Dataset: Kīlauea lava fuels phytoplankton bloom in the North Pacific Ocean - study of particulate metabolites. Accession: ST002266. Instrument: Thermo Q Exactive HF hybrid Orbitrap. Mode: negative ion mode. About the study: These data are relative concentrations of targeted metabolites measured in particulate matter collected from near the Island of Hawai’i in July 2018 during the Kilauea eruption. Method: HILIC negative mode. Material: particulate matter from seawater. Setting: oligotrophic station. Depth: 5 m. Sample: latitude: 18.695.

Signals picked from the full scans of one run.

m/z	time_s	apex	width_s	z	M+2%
107.0352	767	4.2e5	6	-	-
61.1147	769	3.2e5	18	-	-
132.8669	770	7.7e5	44	-	-
60.9832	772	5.3e5	13	-	-
107.0352	772	5.0e5	4	-	-
83.0239	772	3.4e5	5	-	-
106.0400	779	1.5e6	5	-	-
109.0397	779	3.6e5	11	-	-
96.9687	779	1.3e6	67	-	-
60.9829	780	5.0e5	13	-	-
60.8694	781	3.5e5	10	-	-
121.0434	785	6.7e6	7	1	-
117.0183	786	1.1e6	8	-	-
77.0534	786	8.0e5	7	-	-
157.0150	786	3.4e5	83	-	-
123.9011	791	8.9e5	142	-	-
106.0400	793	9.0e5	5	-	-
134.9809	794	3.8e5	129	-	-
102.9876	797	5.5e5	162	-	-
60.9831	798	5.4e5	29	-	-
78.9177	799	1.4e6	43	-	-
132.9834	799	1.2e6	20	-	-
171.0154	799	5.9e5	9	-	-
106.0400	800	7.5e5	6	-	-
75.9934	801	7.0e5	170	-	-
76.9902	806	8.2e5	179	-	-
132.9834	808	1.2e6	16	-	-
98.9657	813	3.5e5	5	-	-
60.8695	816	3.4e5	9	-	-
98.9657	817	4.0e5	5	-	-
165.0187	821	6.1e5	9	-	-
60.9829	822	5.5e5	4	-	-
132.9834	828	1.2e6	20	-	-
190.9745	828	3.9e5	118	-	-
94.9795	829	2.2e6	55	-	-
116.9275	829	4.6e5	80	-	-
133.0133	829	6.9e5	9	-	-
60.9830	829	5.7e5	12	-	-
98.9657	829	4.2e5	15	-	-
106.0400	832	9.0e5	6	-	-
348.8699	833	6.1e5	41	-	-
346.8722	834	7.6e5	200	-	-
114.9352	834	3.3e5	25	-	-
283.2646	838	3.3e5	198	-	-
60.9826	839	4.7e5	6	-	-
60.8695	841	3.8e5	9	-	-
61.1146	841	3.6e5	26	-	-
80.9157	842	8.9e5	23	-	-
60.9828	845	5.7e5	13	-	-
132.9834	846	1.2e6	18	-	-
114.9352	846	3.4e5	9	-	-
135.9442	846	3.4e5	107	-	-
106.0399	848	1.2e6	4	-	-
83.0239	848	3.7e5	4	-	-
148.9610	850	6.3e5	156	-	-
133.9842	850	3.5e5	92	-	-
96.9686	851	8.5e5	18	-	-
61.0015	851	3.8e5	6	-	-
60.9831	854	5.1e5	13	-	-
74.9926	858	5.2e6	198	-	-
90.9702	861	2.9e6	200	-	-
132.9834	861	1.1e6	5	-	-
60.9829	861	5.1e5	6	-	-
102.9876	862	5.6e5	6	-	-
123.9011	864	9.3e5	6	-	-
136.9391	865	7.0e6	28	-	-
62.9961	865	4.0e6	229	-	-
171.9906	865	3.0e6	4	-	-
154.9053	865	7.1e5	4	-	-
339.9046	865	4.1e5	47	-	-
60.8693	865	3.8e5	4	-	-
337.9065	865	8.5e5	52	-	-
252.8737	866	4.9e5	5	-	-
140.9764	867	2.0e6	6	-	-
96.8698	867	7.1e5	6	-	-
254.8945	867	5.5e5	24	-	-
262.9025	867	4.7e5	9	-	-
114.9352	867	4.1e5	18	-	-
79.9562	868	2.0e7	25	-	-
97.9583	868	1.8e7	6	-	-
292.8952	868	2.4e6	13	-	-
174.9367	868	1.8e6	47	-	-
317.8610	868	1.2e6	19	-	-
95.9510	868	1.2e6	17	-	-
111.9462	868	1.1e6	10	-	-
97.0292	868	1.0e6	5	-	-
428.8097	868	8.9e5	12	-	-
334.8349	868	8.1e5	13	-	-
198.9270	868	6.9e5	17	-	-
510.7994	868	5.3e5	23	-	-
390.8627	868	3.8e5	12	-	-
81.9519	869	1.5e6	19	-	-
95.9832	869	1.2e6	5	-	-
548.7466	869	1.0e6	19	-	-
227.7187	869	7.5e5	14	-	-
550.7438	869	7.5e5	14	-	-
96.9589	870	2.3e9	29	1	5
196.9307	870	6.1e6	26	-	-
96.7136	870	2.5e6	9	-	-
97.2051	870	2.4e6	10	-	-
332.8379	870	2.1e6	28	-	-
194.2279	870	4.8e5	20	-	-
195.6300	870	4.2e5	10	-	-
294.8910	870	3.7e5	4	-	-
330.8423	871	1.5e7	28	-	-
315.8651	871	8.3e6	28	-	-
198.9186	871	1.0e6	10	-	-
532.7692	872	2.2e6	25	-	-
412.8321	872	1.6e6	20	-	-
318.8572	872	1.3e6	28	-	-
107.9437	872	7.3e5	8	-	-
505.8565	872	4.3e5	6	-	-
194.9270	873	3.5e8	28	1	9
97.9583	873	1.7e7	7	-	-
316.8610	873	1.4e7	28	-	-
195.9265	873	5.8e6	25	-	-
176.9163	873	5.8e6	26	-	-
178.9122	873	6.1e5	27	-	-
100.9541	873	6.1e5	20	-	-
314.8648	874	5.7e7	28	-	-
534.7663	874	1.3e6	20	-	-
96.8886	874	9.3e5	22	-	-
100.9589	874	8.8e5	24	-	-
331.8418	874	4.6e5	13	-	-
96.9835	876	6.2e5	23	-	-
236.8836	877	8.0e5	45	-	-
97.0088	877	7.9e5	6	-	-
96.8701	877	6.1e5	25	-	-
414.8287	877	5.7e5	19	-	-
96.9412	878	2.9e6	29	-	-
96.9935	878	4.3e5	16	-	-
533.7695	879	7.6e5	17	-	-
332.8471	880	4.1e5	12	-	-
194.9780	881	3.5e5	7	-	-
125.8990	884	4.5e5	7	-	-
96.7136	885	1.8e6	13	-	-
60.8693	885	3.8e5	21	-	-
216.9091	886	1.7e6	40	-	-
114.9351	888	4.2e5	17	-	-
217.8973	889	1.0e6	42	-	-
96.9083	889	6.2e5	6	-	-
97.0087	889	6.1e5	11	-	-
97.0474	889	4.5e5	14	-	-
75.0076	889	3.4e5	17	-	-
262.9027	891	5.5e5	36	-	-
106.0398	892	1.3e6	5	-	-
156.9958	892	3.4e5	25	-	-
138.9367	894	7.7e5	33	-	-
434.8010	895	6.4e5	44	-	-
139.0061	895	4.9e5	30	-	-
216.8966	896	6.2e6	50	-	-
96.7135	896	9.9e5	5	-	-
232.8743	897	1.9e6	47	-	-
60.9830	897	5.7e5	10	-	-
283.2645	897	3.6e5	80	-	-
154.9053	898	7.8e5	51	-	-
218.8937	899	1.3e6	48	-	-
61.0006	899	6.3e5	32	-	-
156.9026	899	3.2e5	31	-	-
61.9960	902	6.0e5	579	-	-
138.9369	903	9.0e5	15	-	-
60.9831	903	6.5e5	10	-	-
137.9399	905	1.1e6	37	-	-
164.9343	905	8.1e5	39	-	-
336.8341	906	4.3e5	29	-	-
106.0399	907	1.3e6	10	-	-
83.0239	907	6.6e5	6	-	-
136.9391	908	7.3e6	34	-	-
118.9409	908	4.8e5	28	-	-
60.9919	910	3.8e8	611	-	-
62.9961	910	4.2e6	19	-	-
152.9168	910	2.3e6	44	-	-
103.9978	910	6.2e5	13	-	-
60.0079	911	1.6e6	77	1	-
255.2332	911	4.7e5	163	-	-
96.9414	912	4.2e5	10	-	-
138.9370	912	6.8e5	20	-	-
60.9831	912	5.5e5	6	-	-
348.8698	913	4.4e5	41	-	-
346.8722	915	5.6e5	39	-	-
132.9833	915	3.9e5	8	-	-
106.0399	919	1.4e6	9	-	-
92.9588	919	3.8e5	14	-	-
249.9768	920	4.5e5	122	-	-
107.0352	921	6.2e5	6	-	-
60.9831	921	5.9e5	7	-	-
76.9688	922	4.1e5	241	-	-
92.9588	923	3.8e5	115	-	-
62.9961	924	3.8e6	68	-	-
118.9409	924	3.2e5	19	-	-
106.0399	928	1.5e6	4	-	-
107.0352	928	5.5e5	7	-	-
83.0239	928	5.4e5	4	-	-
114.9351	929	3.2e5	8	-	-
60.8695	934	4.1e5	10	-	-
60.9825	939	3.6e5	6	-	-
196.8849	943	3.4e5	18	-	-
320.8281	943	3.3e5	19	-	-
60.9830	944	6.3e5	16	-	-
106.0400	950	9.2e5	5	-	-
109.0397	950	3.2e5	6	-	-
240.8708	952	5.3e5	23	-	-
238.8701	953	4.2e5	17	-	-
237.8713	953	3.3e5	24	-	-
60.9833	954	6.1e5	18	-	-
134.8937	955	5.8e5	61	-	-
83.0239	956	3.9e5	8	-	-
60.8695	957	3.2e5	12	-	-
194.9054	960	7.7e5	63	-	-
60.8695	964	3.4e5	10	-	-
106.0400	967	8.3e5	7	-	-
107.0352	967	3.8e5	5	-	-
60.9828	973	5.0e5	9	-	-
61.0006	975	6.3e5	131	-	-
60.9829	980	4.8e5	9	-	-
60.8694	982	3.7e5	10	-	-
117.9276	984	5.3e5	57	-	-
106.0399	989	8.6e5	4	-	-
107.0352	989	3.3e5	10	-	-
116.9275	994	4.2e6	59	-	-
60.9831	994	5.5e5	16	-	-
107.0352	1002	3.3e5	12	-	-
60.8694	1003	3.8e5	16	-	-
135.9441	1006	6.3e5	30	-	-
106.0400	1010	5.9e5	7	-	-
60.9827	1010	4.7e5	10	-	-
114.9352	1011	3.7e5	86	-	-
60.8695	1012	3.8e5	4	-	-
134.9809	1012	3.1e5	93	-	-
132.9834	1017	9.8e5	61	-	-
166.0536	1017	3.4e5	383	-	-
60.9830	1018	5.6e5	14	-	-
61.0012	1019	4.7e5	5	-	-
106.0400	1020	6.0e5	12	-	-
114.9351	1021	3.4e5	5	-	-
125.8991	1022	3.2e5	57	-	-
348.8699	1026	3.3e5	33	-	-
346.8722	1028	4.1e5	31	-	-
114.9351	1028	3.5e5	6	-	-
106.0400	1033	8.3e5	6	-	-
107.0352	1033	4.1e5	6	-	-
60.9831	1039	5.8e5	6	-	-
106.0400	1040	9.8e5	4	-	-
60.9823	1040	4.3e5	7	-	-
83.0239	1040	4.0e5	10	-	-
134.8936	1042	6.0e5	5	-	-
60.8694	1042	3.8e5	7	-	-
116.9275	1046	8.6e6	15	-	-
117.9276	1046	9.3e5	14	1	-
194.9054	1047	1.3e6	16	-	-
99.9247	1047	5.7e5	16	-	-
114.9330	1047	4.7e5	13	-	-
60.9831	1048	6.3e5	16	-	-
107.0352	1051	4.4e5	13	-	-
61.1147	1054	4.1e5	23	-	-
60.8694	1054	3.6e5	8	-	-
60.9831	1060	5.5e5	7	-	-
60.9827	1064	5.3e5	4	-	-
112.9362	1064	3.7e5	11	-	-
106.0400	1067	4.9e5	7	-	-
60.9829	1068	5.5e5	7	-	-
132.9834	1072	1.1e6	42	-	-
62.9961	1074	4.0e6	86	-	-
61.0005	1074	6.3e5	70	-	-
125.8991	1075	3.8e5	17	-	-
60.9829	1079	6.2e5	8	-	-
61.0011	1080	4.1e5	12	-	-
62.9961	1080	4.2e6	58	-	-
60.9828	1081	5.8e5	8	-	-
83.0239	1081	5.1e5	10	-	-
60.8694	1081	3.3e5	10	-	-
114.9352	1086	3.6e5	69	-	-
60.8694	1086	3.3e5	8	-	-
106.0400	1088	1.2e6	7	-	-
109.0397	1088	4.2e5	13	-	-
132.9833	1093	1.1e6	21	-	-
215.0740	1094	3.3e5	210	-	-
61.1146	1096	3.7e5	30	-	-
60.9831	1097	6.4e5	13	-	-
214.0706	1098	2.5e6	599	-	-
106.0400	1101	1.1e6	6	-	-
107.0352	1101	4.8e5	5	-	-
114.9351	1108	3.8e5	7	-	-
106.0399	1109	1.4e6	4	-	-
107.0352	1109	8.7e5	5	-	-
109.0396	1109	4.2e5	4	-	-
132.0557	1109	4.0e5	7	-	-
91.0290	1109	3.7e5	6	-	-
60.9830	1110	5.5e5	13	-	-
83.0239	1110	4.0e5	5	-	-
114.9352	1112	3.5e5	19	-	-
132.9833	1114	1.2e6	12	-	-
61.0006	1118	6.6e5	23	-	-
60.9831	1121	5.9e5	6	-	-
60.9830	1124	5.3e5	5	-	-
60.8694	1125	3.6e5	18	-	-
339.9045	1130	4.0e5	291	-	-
60.9829	1137	5.9e5	11	-	-
238.8918	1138	8.9e5	11	-	-
60.8694	1138	3.8e5	6	-	-
135.9441	1144	6.7e5	66	-	-
60.8694	1148	3.7e5	15	-	-
106.0400	1153	1.7e6	4	-	-
107.0352	1153	8.1e5	4	-	-
83.0239	1153	6.7e5	4	-	-
60.9830	1153	5.7e5	25	-	-
109.0396	1153	5.5e5	4	-	-
132.0557	1153	3.9e5	4	-	-
91.0290	1153	3.2e5	6	-	-
132.9834	1154	1.2e6	29	-	-
125.8991	1156	3.5e5	77	-	-
132.9833	1157	1.1e6	7	-	-
114.9351	1159	3.3e5	5	-	-
61.0006	1162	6.2e5	24	-	-
106.0400	1165	1.6e6	8	-	-
114.9351	1168	3.4e5	6	-	-
83.0239	1169	5.7e5	17	-	-
109.0397	1169	5.7e5	7	-	-
60.8694	1170	3.7e5	16	-	-
96.9686	1172	3.4e5	140	-	-
60.9831	1178	6.4e5	17	-	-
61.9952	1180	5.8e6	611	-	-
135.9442	1180	8.6e5	108	-	-
106.0400	1181	1.2e6	4	-	-
125.8991	1183	3.6e5	97	-	-
60.8694	1188	3.6e5	13	-	-
109.0397	1193	3.8e5	7	-	-
106.0400	1194	1.3e6	8	-	-
107.0352	1194	6.5e5	10	-	-
132.0558	1197	3.2e5	8	-	-
62.9961	1198	4.2e6	158	-	-
102.9876	1198	7.1e5	245	-	-
133.9842	1200	4.0e5	310	-	-
346.8722	1203	3.3e5	199	-	-
60.8695	1207	4.1e5	13	-	-
60.9830	1209	6.3e5	18	-	-
132.9834	1214	1.2e6	62	-	-
96.9590	1217	2.9e6	6	-	-
114.9352	1217	3.3e5	14	-	-
60.9828	1218	5.8e5	5	-	-
61.0007	1220	6.7e5	22	-	-
80.9640	1220	5.4e5	24	-	-
60.0080	1223	1.1e6	69	1	-
190.9744	1223	4.0e5	236	-	-
106.0400	1226	1.8e6	4	-	-
107.0352	1226	8.3e5	4	-	-
109.0396	1226	6.5e5	6	-	-
83.0239	1226	5.9e5	6	-	-
60.9829	1226	5.6e5	11	-	-
132.0558	1226	3.7e5	6	-	-
132.9834	1227	1.2e6	18	-	-
114.9351	1227	3.8e5	6	-	-
60.8694	1231	4.7e5	11	-	-
61.1147	1232	4.7e5	21	-	-
206.9521	1235	4.3e5	211	-	-
83.0239	1238	5.6e5	4	-	-
109.0396	1238	5.5e5	4	-	-
106.0399	1239	1.6e6	4	-	-
107.0352	1239	7.2e5	3	-	-
60.9831	1239	5.5e5	15	-	-
60.8694	1239	3.9e5	13	-	-
75.9934	1241	8.0e5	381	-	-
61.0008	1241	4.6e5	6	-	-
106.0400	1245	1.4e6	6	-	-
107.0352	1245	6.1e5	6	-	-
60.9831	1245	5.3e5	11	-	-
109.0397	1246	4.5e5	11	-	-
134.9809	1248	4.1e5	241	-	-
60.8694	1248	3.6e5	7	-	-
132.9833	1249	1.3e6	8	-	-
60.9828	1254	5.8e5	5	-	-
114.9352	1258	3.5e5	23	-	-
106.0399	1260	1.4e6	5	-	-
107.0352	1260	5.5e5	5	-	-
109.0397	1260	5.0e5	5	-	-
132.9833	1261	1.3e6	19	-	-
226.0542	1268	4.4e5	419	-	-
107.0352	1271	7.7e5	8	-	-
83.0239	1271	7.1e5	6	-	-
109.0396	1271	6.5e5	4	-	-
76.9902	1272	9.5e5	378	-	-
90.9702	1273	4.5e6	377	-	-
148.9610	1273	9.6e5	305	-	-
60.9829	1276	6.1e5	21	-	-
132.9834	1278	1.3e6	21	-	-
102.9876	1280	9.1e5	43	1	20
114.9352	1281	3.5e5	19	-	-
94.9795	1285	1.2e6	13	-	-
60.9830	1288	6.6e5	7	-	-
60.8694	1288	3.4e5	10	-	-
74.9926	1290	5.9e6	381	-	-
105.0447	1292	6.3e5	4	-	-
130.0401	1292	3.3e5	4	-	-
